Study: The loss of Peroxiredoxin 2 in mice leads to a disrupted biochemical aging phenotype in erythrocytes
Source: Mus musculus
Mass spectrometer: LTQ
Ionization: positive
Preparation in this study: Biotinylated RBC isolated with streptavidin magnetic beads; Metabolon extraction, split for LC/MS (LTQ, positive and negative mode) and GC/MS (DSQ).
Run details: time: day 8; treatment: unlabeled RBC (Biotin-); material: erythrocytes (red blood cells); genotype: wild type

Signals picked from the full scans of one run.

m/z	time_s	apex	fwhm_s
453.3	243	7.4e3	4
562.0	243	8.5e3	3
440.2	243	7.6e3	3
650.2	244	8.5e3	2
254.0	244	3.0e4	2
156.2	244	1.0e4	15
336.2	244	9.1e3	5
268.1	245	1.8e4	2
405.3	245	1.0e4	6
384.3	245	9.1e3	11
478.3	245	5.3e4	2
329.3	245	2.6e4	4
100.2	245	2.1e4	78
577.4	245	1.9e4	2
368.3	245	9.8e3	4
411.6	245	4.3e4	11
584.4	245	1.4e4	2
409.8	245	1.3e4	6
390.3	246	8.9e3	7
356.1	246	4.7e4	2
332.3	246	3.1e4	2
155.1	246	3.0e4	33
408.7	246	1.5e4	9
411.0	247	4.1e4	3
599.3	247	1.5e4	3
414.2	247	1.1e4	2
599.9	247	9.8e3	2
113.2	247	7.4e3	9
128.3	248	1.2e4	42
338.1	248	9.8e3	3
607.4	248	9.6e3	4
270.1	248	2.2e4	2
294.1	248	9.6e3	3
369.3	248	1.2e4	6
296.3	248	7.5e3	5
441.4	249	8.0e3	2
453.9	249	1.9e4	9
328.1	249	1.0e4	7
619.6	249	9.1e3	3
347.2	250	1.8e4	2
445.3	250	9.0e3	2
139.2	250	1.8e4	56
345.1	250	8.5e3	6
355.2	250	8.0e3	13
142.2	250	7.4e3	4
218.1	251	5.5e4	3
255.1	251	3.3e4	3
331.1	251	1.9e4	6
604.7	251	8.8e3	2
605.7	251	8.7e3	2
310.1	251	8.2e3	6
336.9	251	8.2e3	3
194.2	251	5.3e4	3
226.2	251	2.6e4	2
253.2	251	2.5e4	2
427.1	251	1.0e4	2
643.2	251	8.6e3	3
315.1	251	2.2e4	2
332.2	251	1.9e4	2
810.7	251	1.6e4	3
333.2	251	1.2e4	2
319.1	251	1.1e4	3
340.2	251	1.0e4	5
390.1	252	4.4e4	2
389.2	252	2.4e4	2
242.1	252	1.8e4	2
392.1	252	1.5e4	4
388.3	252	1.3e4	2
264.1	252	1.1e4	4
375.3	252	9.6e3	4
339.0	252	8.7e3	3
373.1	253	2.9e4	2
594.0	253	2.1e4	1
410.3	253	2.1e4	10
665.5	253	1.9e4	2
393.2	253	1.2e4	11
399.9	253	9.8e3	1
673.0	253	9.1e3	2
421.2	253	9.0e3	2
668.9	253	8.4e3	2
671.5	253	4.7e4	2
593.0	253	3.2e4	1
670.2	253	2.6e4	3
409.1	253	1.8e4	6
374.3	253	1.2e4	3
650.3	253	1.6e4	2
590.4	253	8.9e3	2
406.3	254	1.2e4	3
433.2	254	6.6e4	2
329.4	254	2.0e4	7
464.2	254	1.4e4	2
470.2	255	7.9e3	2
167.0	255	5.4e4	97
411.2	255	3.5e4	7
118.2	255	1.3e4	23
408.3	255	9.6e3	4
688.5	255	9.5e3	3
453.7	256	2.1e4	4
810.8	256	1.4e4	5
264.1	256	1.6e4	2
